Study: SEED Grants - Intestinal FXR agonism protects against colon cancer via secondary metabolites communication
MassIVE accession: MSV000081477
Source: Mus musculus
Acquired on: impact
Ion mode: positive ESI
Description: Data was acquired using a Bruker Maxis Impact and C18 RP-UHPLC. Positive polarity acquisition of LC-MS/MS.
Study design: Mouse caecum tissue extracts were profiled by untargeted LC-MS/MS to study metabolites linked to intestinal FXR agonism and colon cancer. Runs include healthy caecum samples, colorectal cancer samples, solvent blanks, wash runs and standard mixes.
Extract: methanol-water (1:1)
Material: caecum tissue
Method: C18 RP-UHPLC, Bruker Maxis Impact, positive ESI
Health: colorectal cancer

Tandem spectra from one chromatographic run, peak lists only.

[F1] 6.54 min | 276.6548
Top	104.1082 184.0738 190.9627
High	112.9925 131.0019 149.0135 198.9665 216.9804 228.9828
Mid	112.0178 136.9325 162.9496 172.9555 180.9582 185.0760 192.9521 234.9936 258.0423

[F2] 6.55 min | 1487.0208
Top	496.3449 991.6833
High	497.3479 992.6868
Mid	104.1087 184.0749 993.6903

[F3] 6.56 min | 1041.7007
Top	496.3451 546.3608
High	184.0744 497.3478 547.3649 1041.6998
Mid	104.1084 478.3333 528.3510 548.3691

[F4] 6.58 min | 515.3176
Top	459.2526
High	104.1085 146.9831 313.2740
Mid	184.0744 460.2578 478.3323

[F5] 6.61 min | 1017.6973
Top	184.0737 496.3421
High	497.3452 522.3585 1017.6947
Mid	104.1071 185.0780 523.3605

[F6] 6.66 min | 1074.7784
Top	780.5590
High	146.9828 597.4917 721.4826 781.5616
Mid	184.0738 575.5100 598.4932 722.4902 723.4890 782.5682

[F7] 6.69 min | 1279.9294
Top	184.0743 522.3602
High	758.5766 759.5794 1279.9285
Mid	185.0775 523.3638 760.5890

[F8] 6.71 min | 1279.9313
Top	184.0744 522.3604
High	758.5773 759.5812 1279.9305
Mid	104.1083 185.0773 523.3641 760.5870

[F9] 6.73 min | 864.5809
Top	485.2665 544.3407
High	104.1083 486.2709 545.3447
Mid	184.0734 603.5363

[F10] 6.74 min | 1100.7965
Top	780.5572
High	597.4913 721.4839 781.5611 782.5703
Mid	146.9820 575.5085 598.4944 722.4886 723.4991

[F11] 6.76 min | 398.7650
Top	337.2073
High	163.0153 184.0749 319.1971 338.2139 355.2201
Mid	86.1012 124.9995 181.0273 216.9782 296.2970 297.2955 313.2054 331.2187 339.2159 356.2204

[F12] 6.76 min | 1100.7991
Top	780.5596
High	146.9837 597.4913 721.4841 781.5610
Mid	184.0752 522.3596 575.5139 580.3622 598.4945 722.4876 723.4960 782.5676 783.5776

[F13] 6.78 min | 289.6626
Top	184.0746 256.0024
High	104.1086 125.0005 131.0016 190.9638 196.9299 214.9415 216.9770 228.9819 237.9958 240.1045 274.0184
Mid	181.0269 198.9694 206.9301 232.9506 252.9580

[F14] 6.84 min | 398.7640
Top	337.2068
High	163.0159 319.1950 331.2188 338.2082 355.2187
Mid	125.0003 184.0727 216.9784 295.1962 296.2996 313.2031 320.2002 339.2204 341.1963

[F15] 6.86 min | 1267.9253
Top	184.0737
High	510.3579 758.5745 759.5775 1267.9253
Mid	104.1082 185.0775 511.3627 760.5848

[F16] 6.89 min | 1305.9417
Top	184.0738
High	548.3751 758.5756 759.5770 1305.9413
Mid	104.1079 185.0770 549.3777 760.5821

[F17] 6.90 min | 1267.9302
Top	184.0743
High	508.3798 510.3580 758.5738 759.5820
Mid	104.1081 185.0780 509.3851 511.3658 760.5904 1265.9447 1267.9369

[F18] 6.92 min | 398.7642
Top	337.2065
High	163.0173 319.1953 331.2176 338.2080 355.2177
Mid	125.0005 184.0721 216.9793 295.1986 296.2933 313.2047 320.1971 339.2180 341.1998 356.2254

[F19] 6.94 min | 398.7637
Top	337.2061
High	163.0165 319.1953 338.2118 355.2159
Mid	125.0009 184.0736 198.9686 216.9775 296.2922 313.2057 331.2133 339.2175 356.2183 357.2297

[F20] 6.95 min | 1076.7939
Top	780.5553
High	146.9827 597.4885 721.4843 781.5590
Mid	184.0735 575.5060 598.4951 722.4836 723.4940 782.5673

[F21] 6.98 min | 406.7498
Top	163.0172 335.1689 337.2057
High	125.0011 170.9948 181.0278 184.0742 319.1953 331.2166 333.1507 336.1734 338.2093 351.1599 353.1809 355.2139
Mid	140.9846 201.0032 255.0695

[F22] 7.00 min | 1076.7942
Top	780.5557
High	597.4890 721.4838 781.5593 782.5693
Mid	146.9818 184.0740 575.5057 598.4926 722.4857 723.4901

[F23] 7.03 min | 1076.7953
Top	780.5568
High	597.4875 721.4815 781.5593
Mid	146.9828 184.0734 575.5074 598.5008 722.4835 723.4911 782.5670 783.5790

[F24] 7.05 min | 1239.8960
Top	184.0735 758.5743
High	759.5779
Mid	185.0776 760.5854

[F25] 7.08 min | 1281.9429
Top	184.0738
High	524.3741 758.5743 1281.9406
Mid	185.0768 525.3782 759.5787 760.5866

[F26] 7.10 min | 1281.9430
Top	184.0739
High	524.3741 758.5751
Mid	185.0764 525.3779 759.5775 760.5865 1281.9410

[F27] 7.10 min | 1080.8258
Top	780.5569
High	146.9825 597.4890 721.4832 781.5602 782.5668
Mid	184.0749 575.5075 598.4955 722.4839 723.4979

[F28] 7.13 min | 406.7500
Top	163.0153 184.0746 335.1697 337.2035
High	124.9978 181.0269 185.0099 189.0078 191.0046 319.1920 331.2183 333.1505 334.1573 336.1720 338.2104 351.1589 353.1766 355.2202

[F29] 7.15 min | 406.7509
Top	125.0006 163.0163 184.0746 333.1558 335.1683 337.2093
High	86.0992 148.9912 174.9947 181.0269 187.0049 189.0087 283.1135 319.1942 331.1382 334.1785 338.2099 353.1835

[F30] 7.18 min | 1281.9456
Top	184.0743 524.3756 758.5767
High	759.5801 1281.9443
Mid	104.1082 185.0775 525.3788 760.5864

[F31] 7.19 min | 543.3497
Top	487.2829
High	104.1086 341.3070
Mid	146.9824 488.2869 506.3654

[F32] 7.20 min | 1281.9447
Top	184.0741 524.3749 758.5759
High	525.3784 759.5788 1281.9429
Mid	185.0773 760.5855

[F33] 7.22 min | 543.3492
Top	487.2832
High	104.1085 341.3070
Mid	146.9824 488.2861 506.3640

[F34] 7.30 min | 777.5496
Top	146.9823 184.0733 597.4888 721.4821
High	502.3316 575.5068 598.4955 722.4856
Mid	86.0968 164.9915 185.0769 465.2353 478.3321 503.3357 576.5117 777.5545

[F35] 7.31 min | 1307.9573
Top	184.0739 550.3911
High	758.5750 759.5790 1307.9548
Mid	104.1075 185.0775 551.3934 760.5823

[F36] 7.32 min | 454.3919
Top	454.3914
High	85.0287
Mid	109.1001 135.1182 144.1009 158.0508 184.0731 199.0338 270.9682 275.2713 294.2924 339.2560 392.2282 395.3106 396.3318
Low	158.1170 174.0759 210.1985

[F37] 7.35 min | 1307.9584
Top	184.0736
High	550.3896 758.5762 1307.9552
Mid	104.1070 551.3934 759.5786 780.5583

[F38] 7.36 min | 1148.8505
Top	184.0744
High	721.4861 758.5723 759.5757 780.5563 781.5607
Mid	146.9807 185.0764 597.4904 598.4983 722.4783 760.5782 782.5636

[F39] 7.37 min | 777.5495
Top	146.9819 597.4882 721.4819
High	184.0731 478.3321 502.3309 575.5067 598.4924 722.4885
Mid	164.9931 185.0756 465.2394 479.3340 503.3370 576.5103 777.5416

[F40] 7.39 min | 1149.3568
Top	184.0741 780.5551
High	721.4816 758.5719 759.5800 781.5605
Mid	146.9813 185.0753 597.4928 598.4933 722.4833 760.5807 782.5649

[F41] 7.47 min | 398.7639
Top	319.1964 337.2062
High	163.0163 338.2082 355.2158
Mid	86.1009 124.9989 165.0062 184.0755 216.9776 295.1931 296.2974 313.2036 320.1969 331.2166 332.2236 356.2223

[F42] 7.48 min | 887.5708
Top	184.0737 627.5393
High	341.3078 628.5427
Mid	185.0754 203.1833 342.3090 629.5469 884.5339 885.5344

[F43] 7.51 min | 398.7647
Top	337.2052
High	163.0155 184.0739 319.1954 338.2138 355.2197
Mid	124.9994 137.0005 140.9909 162.9467 283.2627 296.2933 313.1978 320.2034 331.2153 339.2078 341.1956 356.2186

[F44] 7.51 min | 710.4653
Top	184.0737
Mid	185.0764 335.1688 478.3322 660.4255 661.4328

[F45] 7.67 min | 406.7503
Top	163.0158 184.0742 335.1661 337.2049
High	124.9993 174.9890 181.0284 189.0049 240.0985 283.2616 319.1951 333.1537 334.1684 336.1735 338.2093 351.1601 352.1821 353.1787

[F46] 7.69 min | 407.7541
Top	163.0155 184.0746 335.1684 337.2053
High	125.0003 181.0250 185.0138 189.0077 191.0027 237.0533 333.1513 334.1729 352.1732 353.1783
Mid	130.9989 151.0135 205.0126 351.1647

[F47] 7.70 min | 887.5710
Top	184.0739 627.5380
High	341.3073 628.5411
Mid	185.0766 342.3092 395.3152

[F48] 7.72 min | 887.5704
Top	184.0739 627.5375
High	341.3043 628.5433
Mid	185.0776 342.3097 629.5475

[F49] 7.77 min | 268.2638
Top	268.2638
Mid	88.0769 93.0706 97.0901 109.1035 123.1148 137.1340 144.1399 149.1366 153.1266 184.0865 185.1296 186.1908 196.0809 197.0954 211.0664 213.0944

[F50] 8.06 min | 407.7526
Top	125.0002 163.0145 184.0740 334.1703
High	86.0980 130.9980 157.0162 170.9943 174.9914 181.0345 185.0025 189.0073 190.9987 203.0228 240.0961 333.1489 335.1716 351.1681

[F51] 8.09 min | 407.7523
Top	163.0143 184.0700 189.0070
High	86.0987 124.9988 170.9963 174.9851 181.0232 203.0219 239.0625 241.0598 331.1295 331.2177 333.1520 334.1709 335.1698 337.2037 352.1849

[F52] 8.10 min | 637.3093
Top	581.2465
High	337.0250 393.0880 525.1826 582.2491 637.3098
Mid	147.1171 239.0468 394.0913 469.1201 526.1856 583.2534

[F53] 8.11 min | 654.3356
Top	581.2471 637.3099
High	393.0887 525.1850 582.2504 638.3150
Mid	337.0256 469.1181 526.1906 639.3220

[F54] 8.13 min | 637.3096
Top	581.2461
High	337.0259 393.0883 525.1830 582.2491 637.3100
Mid	147.1172 184.0739 239.0457 295.1094 338.0275 394.0893 469.1201 526.1848 583.2543

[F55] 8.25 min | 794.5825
Top	184.0733
High	146.9820 611.5033 735.4963 794.5706
Mid	185.0767 589.5190 612.5067 736.5018

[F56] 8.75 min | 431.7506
Top	163.0138 184.0728
High	125.0004 153.9903 166.0494 175.0017 181.0241 183.0322 189.0060 190.9985 419.2574
Mid	149.0096 152.9854 157.0176 176.9877 203.0235 211.0020 213.0455

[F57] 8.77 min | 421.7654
Top	163.0159 184.0740 189.0052
High	125.0020 142.9858 161.0132 169.0143 181.0250 182.9946 191.0012 231.0326 239.0579 334.1712 337.1724
Mid	140.9807 209.0747 219.0602 240.0937

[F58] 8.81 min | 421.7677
Top	163.0155 184.0728 189.0084
High	124.9992 131.0010 167.0374 170.9967 174.9887 176.9881 185.0108 186.9899 191.0027 199.0244 203.0213 239.0538
Mid	142.9995 159.0121 227.0327

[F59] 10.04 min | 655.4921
Top	655.4944
High	317.2086 653.3888
Mid	82.0687 264.2689 318.2193 339.2903 373.2322
Low	109.1055 123.1180 265.2700 268.1090 282.2661 283.2615 337.2744 377.2692 378.2680 594.3523

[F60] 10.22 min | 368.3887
Top	368.3931
High	215.1778
Mid	97.1004 105.0772 110.1019 126.1321 140.1610 148.1196 163.1078 165.1198 185.1341 189.1622 194.0846 270.2786 283.0262 284.9969 288.2747 366.3258
